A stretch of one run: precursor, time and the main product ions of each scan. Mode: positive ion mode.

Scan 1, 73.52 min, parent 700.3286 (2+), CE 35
(263.250,63);(308.878,100);(336.301,32)
(423.256,18);(443.171,21);(509.997,74)
(556.888,88);(567.354,32);(579.267,29)
(642.199,30);(663.225,43);(682.390,59)
(683.440,71);(923.178,52);(1031.817,55)
(1323.151,34)

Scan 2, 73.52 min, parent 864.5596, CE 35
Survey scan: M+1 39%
(566.447,6);(606.474,9);(646.421,31)
(688.569,5);(705.764,5);(706.568,23)
(724.465,6);(728.363,25);(728.991,2)
(745.759,2);(746.529,48);(761.813,5)
(764.428,55);(810.450,15);(828.422,41)
(846.539,100)

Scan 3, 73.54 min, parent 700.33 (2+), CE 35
(417.295,28);(437.854,41);(451.406,48)
(468.552,22);(540.786,66);(553.059,21)
(570.409,100);(577.409,38);(619.406,47)
(655.319,90);(682.339,50);(683.108,43)
(852.869,56);(997.467,29);(1050.867,31)
(1316.864,86);(1394.181,58)

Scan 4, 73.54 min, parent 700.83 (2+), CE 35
(424.521,23);(463.806,16);(484.400,17)
(506.717,60);(567.419,23);(614.871,22)
(639.088,33);(664.535,21);(665.259,12)
(677.643,45);(682.570,41);(683.592,27)
(898.441,62);(914.524,32);(923.074,81)
(1069.172,100);(1091.152,28);(1380.122,41)

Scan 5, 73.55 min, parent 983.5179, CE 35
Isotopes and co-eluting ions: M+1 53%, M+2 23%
(431.756,20);(481.396,100);(549.095,17)
(609.332,42);(776.327,61);(819.026,23)
(837.300,26);(884.979,76);(944.101,74)
(947.641,37)

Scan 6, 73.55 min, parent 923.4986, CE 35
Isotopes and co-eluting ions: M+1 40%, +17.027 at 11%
(332.986,8);(365.338,14);(423.252,100)
(517.678,8);(547.860,26);(565.752,19)
(581.134,16);(599.623,7);(611.250,41)
(645.022,8);(663.412,25);(664.402,48)
(667.029,19);(725.459,86);(743.287,21)
(805.721,35);(905.522,14);(921.931,15)

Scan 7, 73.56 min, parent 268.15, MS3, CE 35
(183.940,2);(212.110,100);(252.227,6)

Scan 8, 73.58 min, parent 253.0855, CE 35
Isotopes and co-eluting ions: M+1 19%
(128.876,14);(151.058,100);(151.951,9)
(165.996,3);(177.081,3);(185.136,3)
(186.000,4);(197.052,4);(197.900,2)
(225.140,4);(235.130,3);(238.184,17)
(239.144,3)

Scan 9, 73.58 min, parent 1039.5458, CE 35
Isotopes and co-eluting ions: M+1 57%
(665.820,100)

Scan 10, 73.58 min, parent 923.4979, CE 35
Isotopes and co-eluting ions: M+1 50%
(329.408,10);(369.133,13);(423.334,100)
(537.309,22);(538.201,9);(548.995,50)
(566.389,17);(567.237,46);(581.553,72)
(584.828,41);(599.467,72);(619.476,11)
(721.448,8);(725.116,92);(742.979,28)
(754.654,12);(890.467,10);(905.912,17)

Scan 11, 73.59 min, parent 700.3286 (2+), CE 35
(558.961,31);(559.905,82);(597.128,77)
(644.467,100);(670.972,74);(1007.581,40)
(1339.797,62);(1352.078,58)

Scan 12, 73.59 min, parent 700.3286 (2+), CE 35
(270.433,17);(277.169,14);(330.821,13)
(434.616,48);(514.313,74);(527.871,17)
(538.848,33);(577.519,59);(592.361,17)
(641.501,22);(646.398,33);(682.684,47)
(683.487,17);(684.538,12);(923.132,61)
(1028.764,33);(1068.864,100);(1069.545,15)

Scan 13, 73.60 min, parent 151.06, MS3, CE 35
(109.085,55);(113.696,100)

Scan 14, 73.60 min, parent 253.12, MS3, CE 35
(110.446,100);(211.092,94)

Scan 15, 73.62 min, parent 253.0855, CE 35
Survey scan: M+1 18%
(128.913,24);(150.990,100);(152.070,12)
(155.144,2);(156.133,6);(167.092,7)
(168.991,7);(183.151,3);(196.916,3)
(210.980,4);(215.172,3);(225.053,8)
(235.226,4);(238.126,25);(238.951,7)

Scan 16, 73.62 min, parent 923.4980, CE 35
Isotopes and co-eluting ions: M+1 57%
(361.142,7);(365.006,5);(393.730,5)
(395.145,10);(405.276,22);(423.307,94)
(566.990,100);(581.502,77);(599.297,43)
(641.187,7);(725.274,74);(743.316,17)
(777.472,8);(824.523,11);(847.766,6)
(904.824,19);(905.559,10);(906.932,5)

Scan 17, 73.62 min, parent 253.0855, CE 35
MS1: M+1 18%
(128.958,6);(150.980,100);(152.080,29)
(166.971,4);(169.080,5);(179.087,5)
(185.069,5);(185.989,3);(197.074,9)
(211.086,5);(225.115,22);(226.202,4)
(237.966,33)

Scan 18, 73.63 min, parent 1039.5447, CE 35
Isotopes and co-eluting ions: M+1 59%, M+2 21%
(401.907,16);(534.139,86);(909.060,100)
(910.363,67);(1021.648,76);(1036.753,92)

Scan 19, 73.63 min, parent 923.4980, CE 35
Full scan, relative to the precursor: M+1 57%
(385.331,11);(406.266,20);(423.265,35)
(424.503,39);(566.857,23);(567.819,45)
(576.205,9);(581.424,55);(582.358,100)
(618.221,19);(619.070,9);(708.079,6)
(725.302,13);(726.362,97);(743.864,24)
(808.500,11);(850.730,9);(888.687,12)

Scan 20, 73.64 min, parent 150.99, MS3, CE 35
(123.017,70);(132.800,100)

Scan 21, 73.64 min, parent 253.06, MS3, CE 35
(95.731,86);(185.145,100)

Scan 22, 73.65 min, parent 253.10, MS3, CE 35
(128.793,100);(182.264,58);(197.995,83)
(225.033,70)

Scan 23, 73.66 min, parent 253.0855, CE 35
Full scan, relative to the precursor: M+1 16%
(128.999,5);(150.959,100);(152.020,8)
(153.161,6);(168.966,2);(170.927,5)
(179.072,6);(180.179,5);(185.167,6)
(197.112,3);(198.121,3);(225.263,14)
(235.040,3);(238.134,14)

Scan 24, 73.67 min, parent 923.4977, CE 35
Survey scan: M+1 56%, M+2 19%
(389.016,9);(423.789,50);(424.492,83)
(440.666,4);(510.141,5);(544.551,7)
(567.146,28);(568.193,40);(581.352,100)
(582.405,82);(599.148,19);(618.495,6)
(680.487,20);(725.322,30);(726.283,49)
(742.156,15);(866.553,8);(870.468,14)

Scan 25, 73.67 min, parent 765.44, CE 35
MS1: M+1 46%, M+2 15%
(402.183,12);(439.342,100);(485.317,23)
(509.096,6);(579.439,27);(597.149,60)
(615.364,9);(685.836,21);(746.718,26)
(747.423,7)

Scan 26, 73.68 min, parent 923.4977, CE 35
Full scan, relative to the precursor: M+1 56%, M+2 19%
(424.485,50);(425.465,51);(441.499,26)
(442.272,20);(565.396,29);(568.207,99)
(569.096,51);(581.296,52);(582.050,26)
(583.017,73);(583.832,47);(600.262,20)
(661.305,27);(726.246,45);(727.217,100)
(728.531,32);(744.427,22);(879.425,25)

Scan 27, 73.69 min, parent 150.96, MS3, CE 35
(94.825,100);(107.204,21)

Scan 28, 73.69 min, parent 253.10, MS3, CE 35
(237.980,100)

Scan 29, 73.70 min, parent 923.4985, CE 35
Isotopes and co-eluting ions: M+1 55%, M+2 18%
(365.380,7);(405.290,10);(406.464,10)
(424.491,46);(566.976,62);(567.962,22)
(581.446,25);(582.414,65);(585.324,5)
(586.065,7);(599.381,17);(600.266,15)
(639.721,6);(725.134,17);(726.201,100)
(742.386,8);(743.996,29);(762.317,6)

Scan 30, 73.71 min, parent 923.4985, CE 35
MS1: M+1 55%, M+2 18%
(406.373,29);(423.393,42);(424.473,32)
(528.276,10);(567.083,26);(567.796,43)
(568.788,65);(581.225,46);(582.497,54)
(583.432,17);(584.950,8);(599.354,9)
(600.662,22);(725.495,14);(726.250,24)
(727.262,100);(744.370,18);(761.623,8)

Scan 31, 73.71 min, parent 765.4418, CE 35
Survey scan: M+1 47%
(439.178,100);(440.046,32);(505.521,8)
(579.253,25);(591.537,12);(596.957,42)
(647.366,22);(667.628,35);(675.144,19)
(707.347,9);(747.010,6)

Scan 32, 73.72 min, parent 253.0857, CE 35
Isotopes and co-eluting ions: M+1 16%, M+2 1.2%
(128.948,11);(129.934,5);(151.034,100)
(152.082,20);(153.130,7);(156.968,4)
(166.031,4);(167.081,4);(168.024,13)
(169.122,7);(182.138,5);(194.177,4)
(197.082,11);(223.035,4);(225.282,10)
(235.981,4);(238.173,13);(238.999,12)

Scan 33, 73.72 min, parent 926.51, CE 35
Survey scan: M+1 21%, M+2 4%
(367.772,25);(407.326,19);(442.660,17)
(486.406,71);(497.046,19);(570.121,24)
(584.661,29);(600.203,35);(601.371,28)
(602.751,18);(619.429,15);(714.162,20)
(726.086,100);(726.968,21);(728.385,62)
(802.716,26);(888.548,23);(890.781,53)

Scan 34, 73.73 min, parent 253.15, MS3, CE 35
(150.910,100)

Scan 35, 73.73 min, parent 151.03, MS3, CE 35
(123.128,100);(124.916,32);(133.059,14)

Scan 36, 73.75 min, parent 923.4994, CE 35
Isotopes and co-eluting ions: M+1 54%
(405.302,16);(406.349,20);(422.725,23)
(423.389,42);(424.225,50);(425.451,80)
(566.436,21);(567.299,32);(568.099,20)
(569.054,16);(581.438,17);(582.481,25)
(583.465,100);(726.017,14);(727.031,91)
(744.316,27);(745.287,18);(853.844,12)

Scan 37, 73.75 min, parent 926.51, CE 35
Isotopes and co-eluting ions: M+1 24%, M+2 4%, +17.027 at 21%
(327.680,14);(405.334,22);(423.370,30)
(425.288,34);(568.035,19);(569.957,16)
(581.922,40);(583.322,77);(584.350,63)
(600.521,80);(602.020,43);(725.106,36)
(726.960,100);(728.617,44);(744.235,95)
(746.041,60);(882.626,19);(908.307,12)

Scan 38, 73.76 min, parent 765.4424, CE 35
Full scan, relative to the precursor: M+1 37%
(212.779,21);(344.728,82);(619.427,31)
(732.546,100);(747.082,38)

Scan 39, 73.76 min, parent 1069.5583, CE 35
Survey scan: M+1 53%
(463.038,24);(795.014,49);(814.596,18)
(835.002,13);(918.610,15);(990.388,100)
(1051.671,77)

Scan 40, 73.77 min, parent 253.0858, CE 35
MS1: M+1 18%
(129.029,5);(151.073,100);(152.001,30)
(167.855,4);(178.950,3);(185.216,4)
(191.148,5);(197.026,6);(225.079,13)
(226.034,5);(238.137,22);(239.175,7)

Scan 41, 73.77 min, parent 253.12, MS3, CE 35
(102.653,12);(123.096,12);(129.009,11)
(150.896,100);(152.037,21);(165.239,5)
(185.292,18);(238.169,7)

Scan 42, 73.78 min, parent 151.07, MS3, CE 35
(123.147,100)

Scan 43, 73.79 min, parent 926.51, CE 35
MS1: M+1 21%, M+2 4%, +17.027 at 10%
(406.724,25);(424.503,74);(426.698,16)
(549.889,30);(567.064,20);(568.106,60)
(569.271,24);(581.436,25);(582.646,20)
(583.872,43);(584.599,24);(726.210,92)
(727.244,67);(728.136,100);(728.928,11)
(746.267,20);(892.778,12);(909.286,14)

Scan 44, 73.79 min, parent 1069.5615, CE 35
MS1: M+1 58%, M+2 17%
(403.430,100);(1050.852,92)

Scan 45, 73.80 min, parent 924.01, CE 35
(365.260,4);(405.361,21);(423.408,88)
(441.209,7);(548.606,2);(549.298,9)
(566.419,9);(567.063,58);(581.340,79)
(585.164,7);(599.331,19);(724.457,4)
(725.166,100);(742.991,27);(760.637,4)

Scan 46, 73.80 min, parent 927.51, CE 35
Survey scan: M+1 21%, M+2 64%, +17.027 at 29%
(405.329,16);(424.342,100);(511.121,27)
(519.105,31);(527.454,36);(568.481,58)
(570.111,49);(581.717,26);(583.411,61)
(584.923,54);(621.548,18);(650.682,18)
(725.314,20);(726.688,56);(729.388,29)
(747.044,15);(765.925,29);(819.868,22)

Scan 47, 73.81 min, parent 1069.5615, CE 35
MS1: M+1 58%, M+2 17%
(412.260,40);(769.250,85);(938.613,100)
(949.362,63)

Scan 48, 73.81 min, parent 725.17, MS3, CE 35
(217.243,7);(271.383,9);(283.332,3)
(297.415,6);(365.281,5);(393.018,6)
(405.270,14);(419.482,6);(441.610,4)
(447.511,5);(581.459,100)

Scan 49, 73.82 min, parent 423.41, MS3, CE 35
(177.143,20);(189.232,18);(201.100,80)
(203.125,34);(215.201,25);(217.088,22)
(229.188,21);(231.085,32);(241.284,36)
(243.313,18);(255.372,22);(257.218,24)
(269.299,26);(283.165,24);(311.261,18)
(365.366,74);(395.586,18);(405.438,100)

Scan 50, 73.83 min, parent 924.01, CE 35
(365.275,4);(405.333,19);(423.326,89)
(441.301,8);(549.130,10);(567.098,73)
(581.384,74);(585.123,10);(599.413,19)
(724.529,5);(725.164,100);(742.495,4)
(743.095,22);(760.894,3)

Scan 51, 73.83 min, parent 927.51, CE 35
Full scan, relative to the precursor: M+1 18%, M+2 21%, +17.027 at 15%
(405.255,15);(408.839,11);(424.089,36)
(425.329,15);(426.459,17);(442.320,34)
(511.423,31);(567.814,50);(570.026,22)
(571.625,33);(583.234,100);(584.222,33)
(585.633,11);(726.936,57);(728.878,35)
(745.663,29);(765.325,78);(881.997,53)

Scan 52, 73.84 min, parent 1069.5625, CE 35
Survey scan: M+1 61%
(289.244,97);(327.061,10);(548.678,79)
(811.144,23);(990.964,39);(1032.382,11)
(1051.069,100);(1051.860,42)

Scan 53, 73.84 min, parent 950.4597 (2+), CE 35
(606.539,6);(1586.578,6);(1726.342,6)
(1748.450,9);(1772.518,6);(1831.032,10)
(1832.865,31);(1838.836,12);(1846.454,7)
(1854.468,12);(1855.620,18);(1857.804,17)
(1875.806,14);(1877.397,14);(1884.914,31)
(1886.175,7);(1888.350,100);(1893.353,46)

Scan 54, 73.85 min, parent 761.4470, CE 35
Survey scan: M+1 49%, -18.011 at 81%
(374.950,100);(397.134,14);(550.602,29)
(585.711,39);(718.415,20);(743.673,29)

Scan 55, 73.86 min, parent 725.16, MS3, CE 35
(262.897,3);(403.227,5);(405.575,14)
(471.023,3);(549.257,2);(581.385,100)
(651.206,5);(669.423,5);(701.848,4)

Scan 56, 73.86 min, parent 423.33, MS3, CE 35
(145.222,25);(172.967,24);(177.024,24)
(189.283,22);(191.181,23);(201.102,100)
(203.233,29);(215.173,25);(217.108,20)
(233.080,19);(243.177,30);(257.291,21)
(259.332,20);(269.395,20);(271.289,24)
(283.544,25);(365.298,79);(405.468,70)

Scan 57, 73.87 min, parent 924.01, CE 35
(365.378,4);(405.326,18);(423.344,94)
(441.333,7);(549.109,10);(566.381,9)
(567.074,48);(581.353,73);(584.964,9)
(599.366,20);(725.161,100);(743.141,26)
(761.163,2)

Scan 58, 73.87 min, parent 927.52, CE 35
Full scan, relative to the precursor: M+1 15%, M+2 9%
(423.251,47);(424.476,71);(425.446,100)
(426.107,12);(441.409,17);(505.464,21)
(521.626,12);(568.946,38);(570.745,57)
(583.410,35);(585.976,25);(600.309,12)
(601.355,21);(726.992,32);(729.212,43)
(747.049,20);(765.476,15);(883.502,11)

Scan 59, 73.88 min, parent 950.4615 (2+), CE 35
(779.094,4);(873.478,3);(1732.519,8)
(1810.578,10);(1834.488,8);(1853.654,100)
(1855.047,5);(1866.654,3);(1871.678,3)
(1889.262,39);(1893.509,3);(1896.681,53)

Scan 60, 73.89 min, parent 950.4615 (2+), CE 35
(770.654,16);(779.228,79);(781.225,36)
(833.400,37);(860.367,41);(869.429,49)
(878.248,91);(887.385,44);(977.206,100)
(1103.293,31);(1435.883,17);(1611.771,26)
(1844.240,34);(1857.192,21);(1860.269,16)
(1890.103,51);(1894.771,24);(1898.540,36)

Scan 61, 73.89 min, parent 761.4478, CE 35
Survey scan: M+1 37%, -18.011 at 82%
(293.233,58);(347.346,55);(403.324,37)
(458.363,46);(505.070,99);(701.453,26)
(743.648,100)

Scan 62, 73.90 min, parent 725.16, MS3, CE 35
(215.078,6);(241.304,12);(295.446,25)
(326.542,4);(377.484,8);(393.412,6)
(435.446,5);(457.443,9);(581.322,100)
(689.589,3);(707.035,6)

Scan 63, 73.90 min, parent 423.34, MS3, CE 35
(163.200,15);(189.193,18);(191.096,15)
(201.188,82);(203.121,16);(215.028,27)
(219.207,18);(241.327,14);(255.257,23)
(257.144,18);(269.272,34);(285.297,20)
(287.246,14);(313.374,21);(323.475,13)
(329.412,15);(365.325,75);(405.430,100)

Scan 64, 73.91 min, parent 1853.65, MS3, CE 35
(625.268,22);(992.236,31);(1385.534,56)
(1696.496,15);(1717.713,100);(1783.196,94)
(1795.649,31);(1801.252,53);(1814.310,22)
(1828.678,30);(1834.116,50);(1835.485,62)
(1838.404,55);(1845.308,27);(1846.428,22)
(1850.963,68)

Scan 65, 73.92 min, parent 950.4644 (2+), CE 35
(869.241,6);(977.388,11);(1020.034,5)
(1779.620,4);(1787.710,7);(1799.106,13)
(1811.855,100);(1818.352,15);(1821.071,4)
(1838.215,37);(1842.934,17);(1871.467,15)
(1875.365,5);(1877.299,40);(1886.230,17)
(1891.612,17);(1894.219,35);(1896.969,6)

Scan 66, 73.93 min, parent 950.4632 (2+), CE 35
(566.976,38);(581.680,22);(796.990,32)
(820.542,33);(845.552,20);(859.820,84)
(878.319,53);(963.075,27);(1628.629,39)
(1668.479,26);(1754.289,46);(1794.156,46)
(1800.321,22);(1826.892,30);(1856.797,21)
(1873.689,100);(1892.352,59);(1895.288,24)

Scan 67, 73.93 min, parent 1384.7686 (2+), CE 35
(1867.891,8);(1938.208,4);(1950.726,100)
(1955.364,11);(1960.917,6);(1961.954,11)
(1966.653,5);(1971.020,7);(1974.788,6)
(1978.245,5);(1983.372,46);(1985.171,9)
(1985.940,8);(1989.726,12);(1990.482,20)
(1991.755,7);(1994.156,7);(1999.905,5)

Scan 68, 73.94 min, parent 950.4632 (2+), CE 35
(582.013,6);(701.038,6);(779.092,35)
(833.450,17);(834.477,6);(878.760,10)
(887.831,27);(924.196,8);(978.390,26)
(1747.456,9);(1805.366,10);(1806.248,5)
(1833.107,20);(1839.041,6);(1848.328,17)
(1877.435,100);(1889.887,12);(1890.678,18)

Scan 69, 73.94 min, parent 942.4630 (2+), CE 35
(597.370,4);(869.986,5);(1806.324,2)
(1814.664,2);(1831.933,3);(1835.414,4)
(1837.462,14);(1845.186,12);(1846.196,30)
(1871.868,8);(1872.999,37);(1878.049,4)
(1879.648,100);(1880.882,3)

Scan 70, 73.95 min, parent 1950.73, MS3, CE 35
(1867.585,17);(1881.691,3);(1886.798,3)
(1917.930,3);(1935.047,9);(1939.311,37)
(1944.358,8);(1946.206,100);(1948.078,9)

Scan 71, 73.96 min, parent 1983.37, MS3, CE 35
(1772.572,5);(1778.457,8);(1827.352,13)
(1841.502,16);(1847.245,31);(1894.795,25)
(1908.700,7);(1909.697,18);(1926.379,18)
(1937.682,24);(1940.733,53);(1958.298,11)
(1959.053,7);(1972.544,23);(1976.930,50)
(1978.435,9);(1979.817,19);(1981.275,100)

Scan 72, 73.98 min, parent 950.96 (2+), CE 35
(585.424,4);(664.326,7);(779.282,26)
(833.227,26);(860.314,30);(869.182,9)
(878.206,22);(887.073,24);(904.275,5)
(923.502,6);(977.489,26);(1103.332,14)
(1611.393,11);(1815.747,100);(1847.753,8)
(1848.515,73);(1863.703,10);(1875.960,35)

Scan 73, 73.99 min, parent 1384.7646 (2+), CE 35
(1868.484,43);(1879.931,8);(1919.610,11)
(1933.096,18);(1936.677,13);(1950.525,11)
(1952.791,41);(1958.414,8);(1961.637,10)
(1964.134,12);(1973.891,13);(1984.052,12)
(1984.838,20);(1986.673,27);(1987.912,5)
(1988.678,100);(1994.364,5);(1999.918,7)

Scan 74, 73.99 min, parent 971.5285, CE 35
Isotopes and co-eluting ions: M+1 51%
(359.100,17);(395.926,54);(423.264,66)
(632.683,19);(697.089,18);(806.681,30)
(840.248,49);(916.816,100)

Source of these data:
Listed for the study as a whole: food metagenome, blank sample
Instrument: LTQ-FT (Thermo Fisher Scientific)
Sample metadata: food: Tofu; organism: food metagenome
Data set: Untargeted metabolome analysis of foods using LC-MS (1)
